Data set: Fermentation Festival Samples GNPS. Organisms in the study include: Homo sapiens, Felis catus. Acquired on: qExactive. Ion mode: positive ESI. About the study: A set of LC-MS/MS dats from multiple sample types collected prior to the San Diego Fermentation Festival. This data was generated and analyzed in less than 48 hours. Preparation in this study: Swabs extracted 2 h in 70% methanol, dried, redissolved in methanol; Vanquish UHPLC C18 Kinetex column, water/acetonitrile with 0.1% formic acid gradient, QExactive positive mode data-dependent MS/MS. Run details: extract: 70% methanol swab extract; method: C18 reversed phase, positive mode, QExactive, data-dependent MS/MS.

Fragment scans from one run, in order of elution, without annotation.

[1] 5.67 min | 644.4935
133.086:999 | 177.112:208 | 117.091:117 | 111.117:92 | 131.070:40

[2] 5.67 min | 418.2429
187.024:999 | 169.013:610 | 159.029:458 | 141.018:361 | 215.018:332 | 123.008:93 | 243.086:79 | 225.075:75 | 271.081:58 | 197.080:31

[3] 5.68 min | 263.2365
263.237:999 | 245.226:891 | 109.101:569 | 133.101:374 | 147.117:314 | 123.117:310 | 161.133:281 | 121.101:278 | 149.132:254 | 135.117:239 | 175.148:215 | 119.086:212 | 163.148:190 | 105.070:178 | 107.086:166 | 137.132:149 | 179.179:140 | 217.074:133 | 165.164:127 | 189.163:122 | 199.064:118 | 151.148:110 | 203.179:62 | 219.210:33 | 137.095:32 | 217.193:30 | 127.112:29

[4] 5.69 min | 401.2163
187.024:999 | 169.013:946 | 141.018:834 | 159.029:648 | 123.008:237 | 215.018:127 | 225.075:45 | 197.081:34 | 197.007:31

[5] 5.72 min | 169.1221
169.122:999 | 109.101:241 | 107.086:238 | 133.101:168 | 113.060:158 | 151.112:156 | 123.117:138 | 105.070:114 | 127.075:58 | 109.065:34 | 125.096:30 | 123.080:27 | 111.080:15

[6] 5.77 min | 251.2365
169.158:999 | 251.236:437 | 109.101:373 | 121.101:192 | 135.117:131 | 141.127:130 | 151.148:115 | 123.117:66 | 107.086:58 | 233.227:42 | 155.143:39 | 183.174:34 | 149.132:32

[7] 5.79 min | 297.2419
183.138:999 | 153.127:327 | 169.158:223 | 251.236:220 | 135.117:156 | 121.101:130 | 109.101:130 | 107.086:99 | 279.231:83 | 261.221:69 | 123.117:69 | 233.226:68 | 141.127:58 | 149.132:44 | 243.210:39 | 137.132:33 | 149.096:31 | 151.147:30

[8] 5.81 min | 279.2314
153.127:999 | 135.117:635 | 121.101:488 | 107.086:472 | 109.101:436 | 279.231:223 | 149.132:171 | 261.221:159 | 123.117:158 | 131.086:117 | 149.096:117 | 135.080:113 | 137.132:109 | 111.080:105 | 243.210:105 | 163.112:104 | 183.137:99 | 233.226:92 | 163.148:90 | 133.101:87 | 145.101:87 | 119.086:86 | 137.096:75 | 219.211:72 | 147.116:70 | 113.096:64 | 149.023:64 | 151.148:60

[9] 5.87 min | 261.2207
261.221:999 | 243.210:632 | 121.101:263 | 135.117:239 | 109.101:157 | 149.132:153 | 161.132:144 | 107.086:130 | 147.117:123 | 173.132:117 | 233.226:112 | 163.148:112 | 133.101:99 | 145.101:95 | 137.133:92 | 187.148:89 | 163.111:86 | 159.117:85 | 131.085:83 | 119.086:81 | 123.117:76 | 177.163:66 | 105.070:66 | 175.148:61 | 201.163:61 | 177.127:59 | 151.148:55 | 149.096:41

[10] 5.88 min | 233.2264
121.101:999 | 135.117:841 | 233.226:790 | 149.132:292 | 107.086:206 | 109.101:171 | 151.148:156 | 137.133:105 | 163.148:82 | 123.117:74 | 191.179:60 | 165.164:42

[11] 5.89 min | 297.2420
121.101:999 | 135.117:879 | 233.226:693 | 107.086:600 | 149.133:413 | 109.101:401 | 167.143:363 | 137.132:215 | 243.211:190 | 261.220:169 | 163.148:149 | 151.148:147 | 123.117:118 | 147.117:82 | 177.164:79 | 159.116:52 | 173.132:49 | 149.096:49 | 111.081:45 | 105.070:44 | 119.086:43 | 125.059:41 | 187.148:40 | 183.138:39 | 153.091:39 | 163.111:37 | 133.101:37 | 161.132:35

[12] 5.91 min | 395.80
133.086:999 | 195.123:186 | 177.112:147 | 134.089:138 | 196.126:120 | 102.068:87 | 124.081:52 | 107.071:46 | 337.182:42 | 151.096:41 | 131.070:41 | 378.328:36

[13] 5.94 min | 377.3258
133.086:999 | 195.123:401 | 151.096:140 | 177.112:125 | 107.070:94 | 111.117:51

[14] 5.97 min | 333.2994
151.096:999 | 133.086:725 | 107.070:176 | 111.117:39

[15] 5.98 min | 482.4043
133.086:999 | 177.112:230 | 283.175:104 | 111.117:49 | 195.122:41 | 113.133:40 | 239.149:38 | 117.091:37

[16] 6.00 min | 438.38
133.086:999 | 239.149:241 | 177.112:165 | 151.096:93 | 195.123:72 | 113.133:32 | 111.117:30

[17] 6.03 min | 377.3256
133.086:999 | 195.123:358 | 151.096:189 | 177.112:119 | 107.071:105 | 111.117:40

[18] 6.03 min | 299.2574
141.127:999 | 123.117:500 | 109.101:405 | 245.226:276 | 107.086:270 | 111.117:244 | 133.101:227 | 147.117:204 | 161.132:176 | 121.101:156 | 253.252:143 | 119.086:136 | 263.236:130 | 175.148:118 | 137.132:115 | 135.117:110 | 151.111:104 | 105.070:97 | 163.148:93 | 149.133:84 | 235.242:77 | 189.164:74 | 179.143:74 | 169.159:69 | 165.127:65 | 151.148:63 | 137.096:56 | 125.133:52

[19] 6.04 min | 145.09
121.966:999 | 122.019:234 | 103.956:169

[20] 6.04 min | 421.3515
133.086:999 | 239.149:118 | 177.112:115 | 151.097:66 | 195.123:55 | 111.117:37

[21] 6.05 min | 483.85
133.086:999 | 134.089:253 | 177.112:174 | 178.115:69 | 283.175:57 | 284.178:55 | 102.068:51 | 117.091:48 | 195.123:37

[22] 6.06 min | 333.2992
151.096:999 | 133.086:590 | 107.071:147

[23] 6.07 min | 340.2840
340.284:999 | 298.274:896 | 280.263:281 | 263.237:202 | 142.159:135 | 245.226:120 | 322.274:115 | 109.101:90 | 133.101:75 | 147.117:69 | 161.132:69 | 111.117:67 | 123.117:55 | 172.133:55 | 175.148:49 | 149.132:47 | 163.148:47 | 318.205:46 | 137.096:45 | 121.101:45 | 151.112:43 | 154.122:42 | 119.086:41 | 135.117:41 | 165.127:38 | 107.086:35 | 179.143:32 | 184.169:29

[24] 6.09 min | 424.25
180.989:999 | 181.993:260 | 162.979:139 | 152.995:123 | 237.052:38 | 199.000:38 | 163.982:34

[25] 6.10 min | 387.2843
133.086:999 | 102.068:275 | 177.112:150 | 124.081:122 | 131.070:44

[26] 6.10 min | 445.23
445.232:999 | 315.096:611 | 389.169:546 | 259.034:417 | 179.068:282 | 333.107:213 | 343.164:209 | 371.159:124 | 287.101:103 | 177.028:73 | 345.179:51 | 289.117:27 | 277.044:23 | 231.039:22

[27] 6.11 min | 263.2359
263.237:999 | 245.226:997 | 109.101:547 | 133.101:318 | 123.117:295 | 147.117:290 | 161.132:287 | 121.101:287 | 149.132:232 | 119.086:230 | 135.117:220 | 175.148:220 | 107.086:208 | 163.148:200 | 165.164:180 | 189.164:151 | 137.132:144 | 105.070:140 | 179.179:110 | 151.148:103 | 219.211:85 | 177.163:71 | 137.096:63 | 111.081:57 | 203.179:52 | 217.195:49 | 205.194:46 | 127.112:40

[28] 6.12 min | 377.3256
133.086:999 | 195.123:273 | 151.096:150 | 107.070:101 | 177.112:92 | 111.117:31

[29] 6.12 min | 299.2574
109.101:999 | 245.226:921 | 133.101:719 | 111.117:693 | 147.117:645 | 123.117:644 | 161.132:608 | 121.101:456 | 119.086:429 | 175.148:408 | 149.132:385 | 263.236:378 | 163.148:369 | 155.143:361 | 135.117:360 | 107.086:350 | 151.112:303 | 137.132:284 | 137.096:280 | 141.127:277 | 189.164:273 | 165.127:272 | 179.143:227 | 105.070:225 | 221.226:174 | 139.112:155 | 123.081:155 | 165.164:148

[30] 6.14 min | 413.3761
395.367:999 | 159.117:555 | 173.132:281 | 413.378:261 | 213.163:260 | 161.132:259 | 255.210:242 | 133.101:218 | 147.117:217 | 105.070:186 | 109.101:185 | 145.101:184 | 201.163:179 | 135.117:162 | 187.148:162 | 241.195:146 | 121.101:134 | 107.086:131 | 123.117:127 | 227.179:126 | 149.132:123 | 175.148:118 | 199.148:116 | 215.179:112 | 111.117:112 | 119.086:111 | 177.127:101 | 163.148:90

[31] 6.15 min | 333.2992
151.096:999 | 133.086:602 | 107.071:260

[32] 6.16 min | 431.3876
413.377:999 | 395.367:740 | 159.117:476 | 213.164:201 | 201.163:199 | 173.132:185 | 109.101:177 | 133.101:177 | 105.070:172 | 187.148:164 | 147.117:162 | 255.210:160 | 161.132:158 | 135.117:129 | 145.101:129 | 149.132:128 | 133.086:124 | 241.195:122 | 123.117:115 | 107.086:112 | 121.101:107 | 199.148:97 | 215.179:94 | 111.117:94 | 227.179:93 | 177.127:92 | 175.148:90 | 163.148:82

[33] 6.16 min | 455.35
207.174:999 | 229.158:638 | 437.341:522 | 455.352:404 | 233.153:381 | 189.163:307 | 247.169:277 | 231.174:87 | 215.143:82 | 133.086:69 | 419.330:50 | 119.086:46 | 175.111:39 | 133.101:38 | 135.117:35 | 243.174:34 | 163.148:33

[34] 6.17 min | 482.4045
133.086:999 | 177.112:223 | 283.174:123 | 195.122:48 | 239.149:45 | 117.091:37

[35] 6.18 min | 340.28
298.274:999 | 340.284:380 | 280.263:346 | 263.236:112 | 142.159:100 | 322.273:70 | 245.226:63 | 109.101:48 | 172.133:42 | 133.101:40 | 161.132:38 | 154.123:37 | 147.117:36 | 123.117:35 | 111.117:33

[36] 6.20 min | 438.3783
133.086:999 | 239.149:220 | 177.112:146 | 151.096:85 | 195.122:76

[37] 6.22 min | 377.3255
133.086:999 | 195.122:310 | 151.096:159 | 177.112:95 | 107.071:77

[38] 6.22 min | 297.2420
107.086:999 | 109.101:959 | 121.101:859 | 135.080:754 | 111.044:745 | 121.065:625 | 279.232:608 | 135.117:607 | 219.210:590 | 243.210:520 | 149.096:514 | 123.117:473 | 101.024:462 | 153.091:431 | 261.221:430 | 149.132:366 | 119.086:336 | 111.117:335 | 131.085:315 | 105.070:308 | 123.080:301 | 133.101:292 | 163.112:278 | 137.132:275 | 159.117:270 | 139.075:259 | 145.101:246 | 147.117:245

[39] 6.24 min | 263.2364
263.237:999 | 245.226:916 | 109.101:896 | 123.117:499 | 121.101:427 | 161.132:425 | 133.101:378 | 165.164:314 | 147.117:290 | 163.148:268 | 175.148:255 | 151.148:245 | 107.086:244 | 149.132:235 | 119.086:210 | 135.117:208 | 137.132:186 | 105.070:155 | 179.180:131 | 189.164:116 | 111.081:110 | 137.096:63 | 203.179:55 | 113.096:54 | 123.081:53 | 177.164:49 | 217.195:48 | 155.143:44

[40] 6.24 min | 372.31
263.237:999 | 245.226:947 | 109.101:852 | 123.117:628 | 337.273:547 | 121.101:538 | 161.132:509 | 133.101:407 | 175.148:399 | 163.148:382 | 135.117:372 | 147.117:336 | 149.132:329 | 137.132:309 | 107.086:304 | 119.086:219 | 151.148:208 | 189.164:178 | 165.163:135 | 105.070:132 | 111.117:113 | 179.179:113 | 177.163:87 | 111.081:85 | 141.127:71 | 155.143:70 | 113.096:62 | 203.179:62

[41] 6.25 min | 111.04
111.081:999 | 111.092:361 | 111.044:209 | 111.056:106

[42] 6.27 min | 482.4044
133.086:999 | 177.112:208 | 283.175:122 | 195.122:59 | 239.148:46

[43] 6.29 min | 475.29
187.023:999 | 169.013:612 | 159.029:499 | 141.018:481 | 215.018:207 | 123.008:103 | 225.075:51 | 243.086:47 | 197.080:37 | 197.008:31

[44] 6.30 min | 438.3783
133.086:999 | 239.148:215 | 177.112:144 | 195.123:81 | 151.096:80

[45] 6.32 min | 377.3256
133.086:999 | 195.122:296 | 151.096:180 | 177.112:110 | 107.071:105 | 111.117:31

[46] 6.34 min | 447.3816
429.373:999 | 411.363:825 | 393.352:485 | 135.117:304 | 109.101:298 | 133.086:248 | 107.086:217 | 253.195:208 | 149.132:192 | 133.101:187 | 145.101:183 | 383.365:183 | 123.117:179 | 157.101:178 | 121.101:176 | 175.112:174 | 159.117:173 | 185.132:170 | 119.086:164 | 147.117:162 | 273.257:148 | 111.117:147 | 161.132:146 | 175.148:136 | 137.132:130 | 303.185:128 | 201.164:126 | 239.180:125

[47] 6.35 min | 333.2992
151.096:999 | 133.086:610 | 107.070:155 | 149.060:121 | 150.063:37 | 269.142:31

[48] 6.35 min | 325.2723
325.271:999 | 167.143:144 | 109.101:127 | 121.101:124 | 107.086:88 | 135.117:86 | 307.264:86 | 149.132:75 | 123.117:64 | 279.268:61 | 211.169:51 | 289.251:47 | 133.101:45 | 131.085:35 | 245.226:34 | 125.096:33 | 163.148:30 | 149.096:26 | 187.148:26 | 137.132:25 | 271.242:24 | 159.116:24 | 119.086:23 | 163.111:22 | 151.148:21 | 261.041:14 | 111.080:13 | 261.257:13

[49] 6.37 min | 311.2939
135.117:999 | 121.101:959 | 149.132:940 | 107.086:899 | 109.101:670 | 163.148:578 | 125.096:511 | 275.272:496 | 111.117:434 | 177.164:428 | 139.112:380 | 123.117:373 | 111.081:310 | 153.127:303 | 191.180:292 | 167.143:231 | 137.132:176 | 181.086:159 | 181.158:159 | 209.118:152 | 205.195:149 | 115.076:146 | 195.174:134 | 293.283:129 | 237.112:127 | 219.210:120 | 153.091:101 | 125.132:100

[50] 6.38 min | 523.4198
133.086:999 | 177.112:149 | 117.091:74

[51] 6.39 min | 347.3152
151.096:999 | 133.086:513 | 107.070:193 | 174.128:91
